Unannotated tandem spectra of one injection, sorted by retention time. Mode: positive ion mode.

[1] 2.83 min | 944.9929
944.9951 -> 100
120.9990 -> 54
528.9772 -> 43
723.6340 -> 43
564.4645 -> 43
757.6709 -> 42
466.9750 -> 40
826.6274 -> 40
676.9179 -> 36
614.7291 -> 35
464.1998 -> 35
664.6647 -> 35
733.9374 -> 35
514.7728 -> 34
487.1765 -> 33
82.9429 -> 32
623.0519 -> 30
729.7483 -> 30
494.8939 -> 29
545.9450 -> 29
821.8279 -> 29
619.3311 -> 28

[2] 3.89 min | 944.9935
944.9883 -> 100
134.9997 -> 77
389.1551 -> 65
248.8061 -> 63
636.0896 -> 61
637.6799 -> 61
243.0918 -> 59
722.6984 -> 55
868.5354 -> 55
676.1577 -> 54
790.7616 -> 53
712.8194 -> 52
505.8545 -> 49
736.2495 -> 48
132.9803 -> 46
288.1959 -> 46
500.8951 -> 45
506.8878 -> 45
811.4832 -> 45
645.0550 -> 44
765.7245 -> 44
456.8454 -> 43

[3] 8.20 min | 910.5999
577.5161 -> 100
339.2920 -> 18
578.5230 -> 17
162.0757 -> 16
740.7006 -> 16
265.2453 -> 14
163.0715 -> 14
338.3782 -> 14
713.5042 -> 13
763.5161 -> 13
242.1443 -> 12
568.0641 -> 12
788.4993 -> 12
165.0141 -> 12
251.0625 -> 12
785.9058 -> 12
606.9762 -> 12
616.1147 -> 12
324.1924 -> 11
357.0737 -> 11
564.9651 -> 11
577.5923 -> 11

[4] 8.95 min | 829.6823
184.0724 -> 100
649.5169 -> 52
773.5087 -> 52
146.9820 -> 31
774.5103 -> 26
185.0762 -> 25
631.6157 -> 14
762.5083 -> 14
577.5208 -> 13
341.3109 -> 12
650.5163 -> 11
282.2806 -> 11
648.6274 -> 11
763.4965 -> 11
651.5183 -> 10
67.9662 -> 9
650.5721 -> 9
151.1511 -> 8
174.0962 -> 8
340.2825 -> 7
618.7082 -> 7
619.6579 -> 7

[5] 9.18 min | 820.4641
184.0714 -> 100
762.5010 -> 62
577.5208 -> 29
760.5816 -> 18
763.4937 -> 15
164.0108 -> 14
379.2935 -> 14
351.2344 -> 14
502.1642 -> 13
86.0935 -> 13
283.2668 -> 13
758.6072 -> 13
395.2020 -> 12
480.2255 -> 12
758.5579 -> 12
119.0890 -> 12
116.0820 -> 11
245.1387 -> 11
763.6087 -> 11
481.2628 -> 11
47.9141 -> 11
785.3770 -> 11

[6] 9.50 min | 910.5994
577.5192 -> 100
578.5200 -> 73
762.5085 -> 47
162.0763 -> 36
740.5144 -> 33
164.0115 -> 29
742.5212 -> 23
782.5620 -> 23
697.4841 -> 22
908.5300 -> 21
441.2767 -> 21
289.2024 -> 20
644.6511 -> 19
740.6356 -> 18
907.5250 -> 18
141.1410 -> 17
851.6567 -> 17
784.5568 -> 16
789.5120 -> 16
627.5515 -> 16
334.0945 -> 15
305.9852 -> 15

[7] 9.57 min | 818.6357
184.0729 -> 100
577.5178 -> 25
762.5095 -> 25
761.5810 -> 21
578.5266 -> 17
756.5464 -> 15
760.5790 -> 11
185.0792 -> 11
763.4979 -> 10
146.9850 -> 10
97.1061 -> 9
184.1137 -> 9
580.6119 -> 9
225.1048 -> 8
639.6991 -> 8
95.0815 -> 8
692.4802 -> 8
56.9902 -> 8
131.0707 -> 8
166.0139 -> 7
760.4800 -> 7
265.2484 -> 7

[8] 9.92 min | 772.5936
184.0736 -> 100
772.5923 -> 24
185.0808 -> 21
146.9818 -> 21
309.2891 -> 19
761.5934 -> 17
629.5443 -> 17
628.5427 -> 16
163.0057 -> 16
175.1366 -> 15
341.3152 -> 14
586.4716 -> 14
247.1158 -> 14
628.3833 -> 13
163.1454 -> 13
631.5616 -> 13
762.5905 -> 12
223.9733 -> 12
234.1754 -> 12
89.0569 -> 12
399.2196 -> 12
349.2482 -> 12

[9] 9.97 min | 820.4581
184.0723 -> 100
577.5184 -> 36
762.5004 -> 35
756.5405 -> 23
763.5120 -> 23
760.5878 -> 18
578.5213 -> 16
761.5853 -> 12
179.1924 -> 11
286.1780 -> 11
697.4923 -> 11
529.0045 -> 11
104.1044 -> 10
341.2180 -> 10
397.1761 -> 10
763.4971 -> 10
105.1140 -> 10
364.3450 -> 10
123.1183 -> 9
203.1233 -> 9
766.2416 -> 9
185.0751 -> 9

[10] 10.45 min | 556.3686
172.1217 -> 100
106.9873 -> 96
204.1775 -> 89
255.2377 -> 87
106.0722 -> 85
89.0550 -> 84
146.1538 -> 83
252.2264 -> 83
498.5539 -> 77
525.5953 -> 77
390.1758 -> 76
111.1119 -> 75
347.3449 -> 72
170.0339 -> 71
101.0556 -> 69
104.0206 -> 63
299.0550 -> 63
190.2222 -> 60
242.2807 -> 59
436.4841 -> 59
261.1499 -> 57
201.1608 -> 56

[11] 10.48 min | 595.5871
310.3102 -> 100
311.3156 -> 60
327.3395 -> 45
309.3241 -> 29
165.0191 -> 17
328.3381 -> 17
262.2171 -> 16
251.1285 -> 14
165.1673 -> 13
312.3181 -> 12
117.0713 -> 12
130.8660 -> 12
135.0883 -> 12
223.1169 -> 12
283.2865 -> 11
315.1190 -> 11
227.2363 -> 11
229.0077 -> 11
198.1830 -> 11
449.2256 -> 11
226.9577 -> 10
285.8148 -> 10

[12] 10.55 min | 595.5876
310.3097 -> 100
327.3354 -> 30
309.3232 -> 25
311.3158 -> 25
328.3352 -> 16
327.4060 -> 15
290.1096 -> 14
253.1587 -> 13
281.7535 -> 13
593.5864 -> 12
191.1804 -> 12
553.3746 -> 12
278.2112 -> 11
288.2707 -> 11
495.1999 -> 10
313.3155 -> 10
359.3166 -> 10
310.3596 -> 10
556.4839 -> 10
309.9467 -> 10
337.3521 -> 10
313.1924 -> 9

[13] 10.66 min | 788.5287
184.0732 -> 100
233.1719 -> 14
185.0755 -> 11
176.1348 -> 9
67.8973 -> 8
454.3463 -> 8
133.0926 -> 8
593.3167 -> 8
445.3786 -> 8
148.9837 -> 7
87.0456 -> 7
185.9853 -> 7
124.0907 -> 7
604.5300 -> 7
650.5141 -> 7
104.1016 -> 7
198.0964 -> 6
162.9708 -> 6
602.5229 -> 6
167.9843 -> 6
328.1703 -> 6
101.0658 -> 6

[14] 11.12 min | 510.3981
283.2585 -> 100
256.2648 -> 55
282.2753 -> 25
184.8837 -> 21
254.2463 -> 21
447.2142 -> 20
283.1709 -> 19
79.0520 -> 18
216.9194 -> 18
495.4074 -> 17
161.0951 -> 17
229.2728 -> 17
242.2776 -> 16
281.9435 -> 16
282.3242 -> 16
257.2610 -> 16
381.3211 -> 16
165.1011 -> 15
374.9085 -> 15
465.5203 -> 14
240.2552 -> 14
287.1915 -> 13

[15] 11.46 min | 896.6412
203.1261 -> 100
284.7041 -> 52
319.2113 -> 50
233.1736 -> 45
87.0441 -> 36
176.1359 -> 32
145.0869 -> 30
261.1729 -> 28
291.2138 -> 27
175.1301 -> 27
204.1310 -> 26
117.0937 -> 25
258.1614 -> 19
762.5043 -> 19
287.6870 -> 19
432.2873 -> 19
896.6395 -> 19
192.1549 -> 18
763.5129 -> 18
493.3351 -> 16
274.2037 -> 16
540.4030 -> 16

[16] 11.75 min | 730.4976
184.0734 -> 100
591.5299 -> 14
88.0467 -> 13
727.7714 -> 12
127.1117 -> 12
133.0882 -> 12
146.0889 -> 11
185.0703 -> 10
217.9307 -> 10
97.1102 -> 10
291.2109 -> 10
590.5414 -> 10
87.0406 -> 10
205.1103 -> 10
394.9770 -> 10
203.1381 -> 9
728.6915 -> 9
194.9949 -> 9
279.2398 -> 9
209.0061 -> 9
227.9594 -> 9
258.9765 -> 9

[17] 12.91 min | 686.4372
686.4370 -> 100
497.2711 -> 12
133.0856 -> 12
177.1148 -> 11
666.4546 -> 11
665.4606 -> 11
496.2731 -> 10
610.4011 -> 10
609.4022 -> 10
85.1002 -> 9
124.0862 -> 9
252.0869 -> 9
666.6488 -> 9
552.3318 -> 9
647.6116 -> 8
683.6521 -> 8
89.0586 -> 8
198.8719 -> 8
137.0103 -> 8
553.3419 -> 8
243.2900 -> 8
550.4637 -> 8

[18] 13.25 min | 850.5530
782.5645 -> 100
577.5164 -> 76
578.5201 -> 47
783.5707 -> 36
792.5876 -> 36
274.9707 -> 33
146.9806 -> 30
184.0707 -> 27
668.5878 -> 22
723.4994 -> 21
551.4938 -> 19
599.5007 -> 18
724.4908 -> 18
95.0834 -> 17
577.5918 -> 16
373.1626 -> 15
579.5309 -> 15
793.5978 -> 15
339.2893 -> 14
575.4943 -> 14
155.0098 -> 14
266.2563 -> 14

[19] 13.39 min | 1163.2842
242.2854 -> 100
243.2840 -> 25
922.0073 -> 18
1037.6106 -> 14
141.0725 -> 14
288.9238 -> 14
923.0241 -> 13
609.1575 -> 13
779.8932 -> 12
1118.2571 -> 12
244.2932 -> 12
371.0958 -> 11
634.9871 -> 11
169.8859 -> 10
1059.2175 -> 10
972.7239 -> 10
1070.3224 -> 10
168.9312 -> 9
446.8018 -> 9
718.6108 -> 9
943.9557 -> 9
1144.3593 -> 9

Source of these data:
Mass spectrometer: maXis
Study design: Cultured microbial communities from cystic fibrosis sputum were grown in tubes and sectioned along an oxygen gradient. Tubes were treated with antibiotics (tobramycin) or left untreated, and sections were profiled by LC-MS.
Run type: blank
Study: 3D WinCF Tubes
